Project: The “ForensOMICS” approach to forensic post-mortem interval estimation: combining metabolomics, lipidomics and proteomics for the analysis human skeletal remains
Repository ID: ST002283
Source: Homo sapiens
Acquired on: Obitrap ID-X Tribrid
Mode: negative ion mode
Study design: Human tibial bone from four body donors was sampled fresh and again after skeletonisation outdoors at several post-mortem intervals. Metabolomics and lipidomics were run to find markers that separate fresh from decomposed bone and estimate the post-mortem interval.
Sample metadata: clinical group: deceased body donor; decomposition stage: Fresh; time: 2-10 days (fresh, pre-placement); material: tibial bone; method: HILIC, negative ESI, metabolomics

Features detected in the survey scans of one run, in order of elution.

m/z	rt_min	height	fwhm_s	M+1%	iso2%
576.861	6.30	6.7e4	34	-	-
368.888	6.30	4.5e4	31	-	-
582.878	6.31	1.2e5	65	-	-
735.563	6.31	6.7e4	6	41	-
508.874	6.31	5.8e4	34	-	-
441.279	6.31	3.2e4	6	-	-
706.596	6.32	1.3e5	7	50	-
723.587	6.32	6.4e4	9	46	-
696.568	6.34	8.3e4	10	42	37
578.866	6.34	5.9e4	104	-	-
484.328	6.34	3.0e4	26	-	-
544.414	6.35	6.2e4	6	33	-
650.367	6.35	4.2e4	69	-	-
640.837	6.35	4.1e4	15	-	-
844.413	6.35	3.0e4	16	-	-
820.573	6.35	3.0e4	5	51	-
509.350	6.36	1.1e5	170	-	-
761.530	6.36	3.6e4	6	-	-
720.408	6.36	3.4e4	55	-	-
708.825	6.36	3.2e4	13	-	-
721.409	6.36	2.9e4	11	-	-
374.905	6.37	6.6e4	66	-	-
726.384	6.38	7.7e4	57	-	-
896.584	6.38	4.3e4	5	75	46
676.390	6.38	4.3e4	25	-	-
372.900	6.38	3.6e4	20	-	-
798.424	6.38	3.3e4	6	-	-
974.599	6.40	1.2e5	5	60	17
586.458	6.40	6.7e4	3	38	41
935.591	6.40	5.4e4	5	52	-
613.477	6.40	4.9e4	3	-	-
1042.585	6.40	4.8e4	3	42	-
649.370	6.40	3.8e4	34	-	-
860.603	6.40	3.4e4	5	69	-
681.528	6.40	6.5e4	11	49	-
606.322	6.40	4.5e4	45	-	-
596.487	6.41	1.3e5	5	41	-
566.476	6.41	5.3e4	6	44	-
1088.502	6.41	4.1e4	5	-	-
1149.468	6.41	4.0e4	3	52	-
1155.486	6.41	3.8e4	3	-	-
1019.511	6.43	1.5e5	11	-	-
1014.497	6.43	6.8e4	11	-	-
943.494	6.43	3.3e4	4	-	-
873.508	6.44	1.3e5	10	-	-
889.493	6.44	8.8e4	10	-	-
867.514	6.45	1.2e5	9	-	-
806.524	6.45	1.1e5	8	79	38
511.174	6.45	6.9e4	18	-	-
900.524	6.45	6.3e4	10	-	-
747.797	6.45	5.8e4	4	48	-
786.575	6.45	4.2e4	5	60	-
753.380	6.46	1.3e5	7	69	-
741.814	6.46	1.3e5	7	-	-
831.524	6.46	8.3e4	7	-	-
833.544	6.46	4.9e4	6	-	-
704.580	6.46	4.5e4	6	-	-
574.445	6.46	3.6e4	4	-	-
821.506	6.46	3.5e4	8	-	-
707.543	6.46	3.3e4	7	-	-
765.571	6.47	1.3e5	7	66	-
861.542	6.47	8.5e4	7	54	35
597.435	6.47	5.6e4	9	46	-
747.830	6.47	5.0e4	4	63	-
625.259	6.47	3.5e4	9	-	-
895.493	6.47	3.2e4	8	-	-
742.807	6.48	9.4e4	3	-	-
561.393	6.48	4.0e4	7	39	-
697.523	6.48	3.5e4	12	-	-
600.373	6.49	6.5e4	15	-	-
687.498	6.49	5.3e4	8	-	-
689.545	6.50	9.1e4	6	-	-
1079.837	6.50	5.3e4	8	67	-
537.378	6.50	4.4e4	9	-	-
748.312	6.50	3.2e4	4	-	-
832.539	6.51	1.1e5	9	-	-
868.518	6.51	7.1e4	7	-	-
439.352	6.51	6.8e4	11	-	-
874.512	6.51	6.6e4	9	-	-
947.514	6.51	3.6e4	9	-	-
899.510	6.51	3.4e4	9	-	-
822.512	6.51	3.0e4	8	-	-
941.496	6.52	7.1e4	11	47	47
639.445	6.52	4.9e4	4	-	-
512.176	6.52	3.9e4	11	-	-
929.529	6.52	3.9e4	9	-	-
1013.494	6.53	1.3e5	10	-	-
875.508	6.53	6.0e4	10	43	-
1020.515	6.54	8.5e4	6	32	-
1081.481	6.54	6.5e4	11	78	-
1009.482	6.54	5.0e4	11	52	-
890.498	6.54	4.3e4	10	39	-
1149.468	6.54	3.9e4	6	-	-
968.511	6.54	3.9e4	11	-	-
957.479	6.54	3.9e4	11	62	-
1087.499	6.55	7.2e4	7	-	-
826.557	6.55	5.7e4	6	51	-
1155.486	6.55	3.2e4	5	85	-
1025.468	6.55	3.2e4	3	49	-
1077.470	6.56	3.0e4	5	-	-
